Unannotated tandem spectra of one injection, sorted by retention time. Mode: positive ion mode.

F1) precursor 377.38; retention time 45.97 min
83.1000 5
95.0998 8
97.0996 11
109.1291 15
111.0855 10
121.0738 6
123.0881 21
125.1236 11
135.1588 6
137.1138 10
149.1490 11
151.1219 7
163.1626 7
165.1956 5
167.1397 37
191.1475 29
193.2086 5
205.2304 5
209.2270 6
233.2588 10
319.3209 9
359.3611 100

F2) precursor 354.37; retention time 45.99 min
111.1249 17
116.1432 13
151.1572 13
210.2146 16
228.2539 31
240.2151 14
266.8033 56
280.2855 28
294.2994 15
295.3060 30
298.2749 74
299.1786 19
303.3367 15
318.3064 100
337.3401 74

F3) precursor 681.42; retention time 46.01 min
569.3199 15
625.3800 100
647.4656 12
664.4996 8

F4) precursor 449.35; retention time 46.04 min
85.0662 33
86.0775 15
99.1032 26
100.0842 13
109.0657 5
123.1052 6
141.0982 86
142.1241 59
143.1377 12
149.0933 9
149.9923 6
151.1324 9
289.1978 43
290.1637 88
291.1577 100
307.1621 8
308.1923 26
309.1852 34
391.3792 21
407.4208 5
413.3809 10
431.3884 71

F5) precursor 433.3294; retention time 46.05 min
99.0998 16
127.0994 54
141.1323 64
149.0327 45
275.0970 100
289.1155 97
293.1909 21
307.2117 21
375.3952 6
377.2838 5
415.4167 39

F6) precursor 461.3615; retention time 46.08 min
83.1049 10
99.1346 29
121.0501 13
141.0745 44
149.1124 15
155.1715 21
167.0620 19
191.0605 25
209.1677 23
219.1601 5
289.2109 45
303.1141 21
307.1889 100
321.1921 94
335.2919 5
363.2477 5
391.4142 5
405.2177 15
425.4177 5
443.4449 59
444.4501 9

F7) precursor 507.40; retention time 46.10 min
451.3775 7
461.5287 10
462.4829 6
471.5510 7
489.4648 100
490.1861 4

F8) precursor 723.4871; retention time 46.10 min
146.9814 30
184.0730 7
500.4810 8
540.4735 100
664.4661 5

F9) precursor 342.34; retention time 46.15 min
282.3150 100
314.3042 7
324.3258 5

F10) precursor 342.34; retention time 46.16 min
282.3114 100
324.3759 6

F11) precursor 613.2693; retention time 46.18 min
239.1867 37
339.9981 17
557.4043 10
594.8848 11
596.1558 100

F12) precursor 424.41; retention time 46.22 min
125.1652 5
154.1498 32
253.2374 15
282.3221 5
284.2426 7
310.3731 4
326.3609 61
340.4213 5
354.3135 4
368.1910 16
369.1538 20
379.4131 5
388.3788 12
389.3307 4
396.4438 24
406.3991 94
407.4384 100

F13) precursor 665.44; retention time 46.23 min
139.0731 6
146.9818 24
149.0594 13
184.0733 9
227.2026 6
347.2578 24
348.2647 9
439.2024 9
459.2744 6
465.6506 6
479.2308 20
495.2635 26
496.2732 17
497.2361 43
535.2956 61
540.4723 28
541.4770 90
551.3312 14
553.2958 27
591.3594 72
609.3052 6
647.4212 100

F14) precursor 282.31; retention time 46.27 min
97.1279 5
109.1270 6
114.0898 6
128.1276 5
135.1245 4
142.1875 4
149.1697 4
156.1688 10
163.1565 10
165.1374 7
167.1737 5
207.2376 8
208.1691 15
209.0482 5
212.2394 10
226.0542 11
237.0313 8
246.2254 6
247.2939 100
264.3337 28

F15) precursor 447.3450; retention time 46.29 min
85.1205 25
99.1055 21
141.1263 76
149.0163 7
289.0735 100
307.1462 37

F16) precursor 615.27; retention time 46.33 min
239.2274 20
240.2639 8
241.2208 10
341.0956 5
342.0903 9
559.3965 14
596.7450 9
598.1636 100
607.0067 7

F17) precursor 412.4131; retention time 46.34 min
95.0852 7
97.1006 14
109.1009 14
111.1167 11
121.1012 7
123.1168 13
125.1324 7
146.0812 9
149.1333 5
151.1476 7
298.3099 14
301.1401 28
326.3407 17
338.3762 27
352.3681 5
366.3719 6
370.3683 6
377.3777 6
382.4026 17
393.4256 10
394.4037 100
412.4159 70

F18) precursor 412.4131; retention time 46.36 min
167.0865 13
326.4056 5
338.3964 11
356.3680 5
359.3676 12
366.4227 6
377.3644 100
382.4528 4
394.4322 78
395.3569 54

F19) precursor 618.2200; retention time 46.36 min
95.0850 5
97.1005 4
104.1062 2
109.1008 4
113.0541 2
113.0588 2
123.1166 3
174.9403 2
233.1894 2
303.3408 2
361.2852 3
364.2359 2
449.1420 2
478.7936 2
495.7894 2
561.3105 5
618.2247 100

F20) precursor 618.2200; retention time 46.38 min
361.3501 23
506.5214 21
511.7449 8
520.5345 8
542.7508 14
544.7136 6
554.6955 6
557.7048 10
558.5709 8
559.6414 22
560.6735 18
561.4678 30
562.4836 22
571.6415 8
572.6099 12
573.5069 13
581.6569 17
582.5850 8
583.5805 10
599.5980 91
600.6271 100
601.5766 31

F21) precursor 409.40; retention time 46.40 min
97.0889 5
109.0799 6
111.1381 5
123.1046 12
137.0631 10
149.0982 6
151.1713 4
153.1353 4
163.1411 5
165.1793 5
181.1465 4
191.1703 9
353.2963 4
373.4162 25
391.3646 100
392.4662 10

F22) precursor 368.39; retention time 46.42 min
106.0500 5
123.1575 9
124.1341 4
135.1194 4
270.3281 12
284.3363 22
309.3671 8
310.3089 15
311.2351 6
322.2270 5
332.3283 28
333.4108 21
340.3658 14
350.3532 100
351.3591 50
353.3242 5

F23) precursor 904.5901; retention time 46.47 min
284.2627 22
287.0084 89
287.9847 21
309.3271 15
492.7281 17
569.7574 18
599.5801 80
610.5818 15
626.6094 25
627.7616 22
635.5580 19
644.7416 33
671.6804 16
719.7452 51
744.7579 21
817.6642 69
819.7578 46
842.6102 15
844.9055 23
868.9492 54
886.8933 83
887.8354 100

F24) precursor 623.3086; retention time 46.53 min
267.2690 57
322.0194 41
371.0561 7
511.3168 8
563.6190 5
567.3254 99
604.5798 11
605.7057 38
606.3719 100

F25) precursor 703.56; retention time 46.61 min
184.0578 100
185.0476 30
186.0443 13
685.6851 17

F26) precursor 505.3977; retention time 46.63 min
205.1627 5
237.1875 6
293.2295 5
363.3463 5
375.1068 5
431.5305 6
445.4681 20
449.3660 6
460.5352 5
487.4766 100
488.4538 11
489.1118 6

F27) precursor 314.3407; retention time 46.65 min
296.3759 100
297.3673 6

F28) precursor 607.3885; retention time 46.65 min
439.2019 6
495.2643 100
551.3276 61
607.3903 11

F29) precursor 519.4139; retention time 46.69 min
123.0926 5
151.1253 6
193.2098 4
463.2607 32
473.4968 5
483.4883 8
501.4871 100

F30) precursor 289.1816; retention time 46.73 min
102.1124 100
129.8850 83
137.1465 97
222.0217 90
243.1512 81
281.3036 77

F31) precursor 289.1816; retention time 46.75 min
114.1142 7
135.1732 16
149.1255 19
153.9493 5
155.1173 5
163.1733 18
163.9540 7
179.1918 6
205.2193 19
219.1806 8
228.1164 7
229.2305 19
243.2562 14
253.2524 21
261.1839 5
271.2395 100
272.2584 33
273.2032 8

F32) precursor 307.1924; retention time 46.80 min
141.1505 24
149.0212 100
167.0120 39
251.0893 8
289.1700 32

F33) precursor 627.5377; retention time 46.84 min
269.1844 5
314.3428 21
339.3185 6
340.3636 4
341.2990 100
571.4026 10
609.5945 8
610.4480 4

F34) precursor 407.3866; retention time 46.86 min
95.0851 41
97.1007 27
109.1009 81
111.1165 29
113.0594 100
123.0801 34
123.1166 77
127.0751 33
137.0959 37
137.1323 68
141.0908 24
151.1115 25
151.1479 63
155.1065 42
165.1270 22
165.1635 31
179.1429 25
179.1792 23
183.1378 22
197.1534 21
389.3774 27
407.3872 40

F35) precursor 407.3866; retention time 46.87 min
137.1450 9
151.1276 10
169.1621 12
179.1540 9
183.1408 12
193.1986 9
197.1381 14
211.1589 17
221.2759 10
225.1720 21
239.1896 25
253.1884 22
267.2315 30
281.2109 27
295.2256 23
309.2897 22
323.2992 33
333.3704 12
337.3242 17
351.3432 16
361.3848 23
389.3993 100

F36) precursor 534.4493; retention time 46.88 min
171.0537 4
328.3374 13
422.4841 6
447.3548 10
474.3853 6
476.4756 17
478.5545 6
479.3572 11
498.4826 8
499.4530 5
502.3855 4
516.4921 100
517.5047 22

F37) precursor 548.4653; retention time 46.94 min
205.2125 4
210.1935 6
457.5086 23
473.4960 7
488.4909 7
490.5647 8
492.6661 8
493.3320 72
502.6132 5
512.5371 12
513.4552 4
520.6651 7
530.5674 100
531.4884 43

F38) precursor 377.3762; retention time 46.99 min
95.0851 11
97.0643 8
97.1007 11
107.0852 8
109.1008 21
111.1165 11
121.1009 11
123.1165 27
125.0958 10
125.1321 5
135.1165 6
137.1323 11
139.1115 5
149.1322 14
151.1479 7
163.1481 5
165.1631 3
167.1427 21
177.1635 6
191.1791 12
359.3667 11
377.3785 100

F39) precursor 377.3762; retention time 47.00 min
85.1195 7
95.0778 8
97.1039 10
109.0695 12
111.1202 9
121.0781 8
123.0869 19
125.0988 10
135.0900 5
149.0931 13
151.1335 7
153.1723 6
165.1378 7
167.1774 41
177.1208 11
191.1963 36
205.1768 9
209.1897 6
233.2151 9
319.3246 11
321.2228 4
359.3751 100

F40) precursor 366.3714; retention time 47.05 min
95.0850 9
97.1006 15
100.0752 5
109.1008 9
111.1164 11
114.0908 9
121.1008 6
123.1165 5
125.0957 4
128.1067 8
135.1165 10
137.1322 4
139.1113 4
142.1223 6
149.1321 9
156.1377 5
163.1477 6
170.1535 4
226.2162 4
331.3349 22
349.3456 18
366.3767 100

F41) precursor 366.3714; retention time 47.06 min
198.2021 5
212.1972 5
226.2454 7
240.2615 6
254.3202 8
268.3342 8
296.3353 7
310.3643 6
331.3637 49
349.3853 100

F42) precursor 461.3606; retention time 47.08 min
85.0793 55
99.1077 56
141.1066 100
149.0794 12
155.0976 55
167.0630 9
191.0861 5
209.0833 5
289.1205 88
303.1592 75
307.1949 78
321.1964 81
443.4428 8

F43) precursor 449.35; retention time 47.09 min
99.1329 30
100.1286 12
109.1388 4
123.1198 7
141.1546 97
142.1432 80
149.0108 9
150.1146 6
151.1169 9
289.0725 41
290.1568 100
291.1708 100
307.3793 12
308.2177 26
309.2158 27
389.4702 4
393.1468 5
407.4530 5
413.4933 7
430.7549 5
431.4434 67

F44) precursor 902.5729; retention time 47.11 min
227.1743 100
228.1917 22
255.3025 6
283.2724 5
309.2776 5
455.3928 11
456.4589 8
469.4882 9
470.4684 8
483.5216 4
642.6924 7
686.1159 7
717.8605 17
771.3745 5
843.7427 4
844.6888 11
867.9059 8
872.2302 23
873.3872 9
874.5648 6
884.7853 25
885.8306 9

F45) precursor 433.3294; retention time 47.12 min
85.1181 40
127.1096 61
141.0946 70
149.0285 43
151.1300 5
163.1490 4
167.1448 5
207.1826 5
275.0884 100
289.1351 95
293.1975 28
307.1938 25
321.3911 5
375.4132 10
377.3907 9
397.4886 5
414.4204 4
415.4210 61
416.4395 5

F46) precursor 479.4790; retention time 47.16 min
109.0707 33
111.1450 24
123.0814 38
125.1172 30
137.1305 22
139.1415 19
140.1275 25
151.1186 47
153.1643 10
165.2021 27
179.1925 20
191.2442 14
193.1587 35
207.1408 12
233.2104 12
235.1787 8
423.2175 13
433.4288 18
435.4235 10
443.4474 34
461.5196 100
462.4080 48

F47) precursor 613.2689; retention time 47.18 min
239.1944 43
339.9578 19
595.2870 16
596.2062 100

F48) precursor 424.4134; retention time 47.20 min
125.1472 6
312.3873 7
365.4012 14
366.4357 12
367.4031 5
368.2502 15
369.1277 24
378.4204 7
379.3762 4
388.4129 10
396.4770 11
406.4551 95
407.4319 100

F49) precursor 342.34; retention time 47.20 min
282.3148 100

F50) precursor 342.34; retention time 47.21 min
282.3591 100

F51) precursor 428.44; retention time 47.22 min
159.0736 9
165.1484 7
185.1490 7
186.1346 6
269.2874 6
270.2711 9
316.3086 13
341.0435 25
352.4110 100
356.4029 49
357.4331 10
358.8065 8
373.2459 20
392.4476 26
393.4565 8
410.3787 86
411.3789 37

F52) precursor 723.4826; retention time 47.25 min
146.9815 12
184.0730 58
185.0764 9
186.0766 4
309.2778 9
340.3201 5
362.2470 6
540.4735 100
664.4656 43

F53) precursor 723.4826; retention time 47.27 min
184.0901 7
362.3506 11
363.2957 7
364.2262 5
540.5097 4
647.4221 5
663.4302 7
664.4954 100
665.5647 5
705.4269 21
706.3881 9

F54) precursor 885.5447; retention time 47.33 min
119.0833 4
121.1011 4
157.0233 4
184.0726 20
203.0547 4
265.2518 4
269.2254 12
283.0181 100
284.0208 6
285.0239 4
287.2348 6
309.2774 8
339.2880 27
343.2625 10
569.4947 6
603.5313 23
625.5171 70

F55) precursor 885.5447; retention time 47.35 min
343.3138 4
625.5383 100
867.6866 7

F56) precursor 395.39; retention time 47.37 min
97.1175 6
109.1236 6
123.1018 11
125.1460 7
143.0919 7
149.0931 7
151.1596 6
167.1149 11
177.2059 4
191.1571 11
311.1437 4
339.2970 12
359.3844 26
363.4388 6
377.3508 100
378.3635 6

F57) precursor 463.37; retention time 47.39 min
141.0859 33
142.1807 23
155.1241 18
156.1589 16
182.9799 9
193.1269 8
277.1738 9
289.2017 14
290.1695 25
291.2110 21
304.1836 18
305.1947 25
308.2155 17
309.2492 20
322.3107 14
323.2362 14
333.0869 8
338.3661 9
351.2688 28
407.2622 27
445.4734 100
446.1866 18

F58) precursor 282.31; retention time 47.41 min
125.1525 5
177.1518 5
207.1464 5
208.1448 6
222.2666 4
246.2805 7
247.2542 47
264.2101 14
265.2463 100

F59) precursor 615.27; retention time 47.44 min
239.2860 30
240.2601 5
340.0071 5
342.1171 14
596.6627 7
597.6089 27
598.3146 100
607.1243 8

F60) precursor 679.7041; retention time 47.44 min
184.0729 25
185.0764 6
340.3560 100
423.3207 8

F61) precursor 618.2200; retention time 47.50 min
221.1424 4
335.3105 5
445.3094 5
459.5268 6
460.4401 5
477.3140 5
506.4044 12
518.5815 5
559.5628 8
560.7736 14
561.5686 10
562.5415 17
571.7817 5
572.8643 7
573.6219 7
581.5734 10
582.4771 17
583.4413 8
589.8035 5
599.6083 100
600.6010 93
601.3514 22

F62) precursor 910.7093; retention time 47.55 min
133.0857 9
184.0728 10
227.2001 8
255.2309 27
265.0080 5
283.0182 100
283.2625 40
284.0218 17
311.2935 24
628.5364 10
650.5159 13

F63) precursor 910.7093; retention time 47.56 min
255.2161 6
283.0904 54
284.0913 8
311.3363 19
628.5667 8
629.5685 10
649.5440 20
650.5547 100
651.6038 67
875.8222 7
880.4794 16
892.7579 9
893.7695 14

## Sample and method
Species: Homo sapiens
MS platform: LTQ Orbitrap Velos
Run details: method: lipidomics, positive mode, HSS T3 column, LTQ Orbitrap Velos; treatment: icMERS-CoV infection; extract: MPLEx chloroform phase (lipids); material: primary human microvascular endothelial cells; time: 48 h
Dataset: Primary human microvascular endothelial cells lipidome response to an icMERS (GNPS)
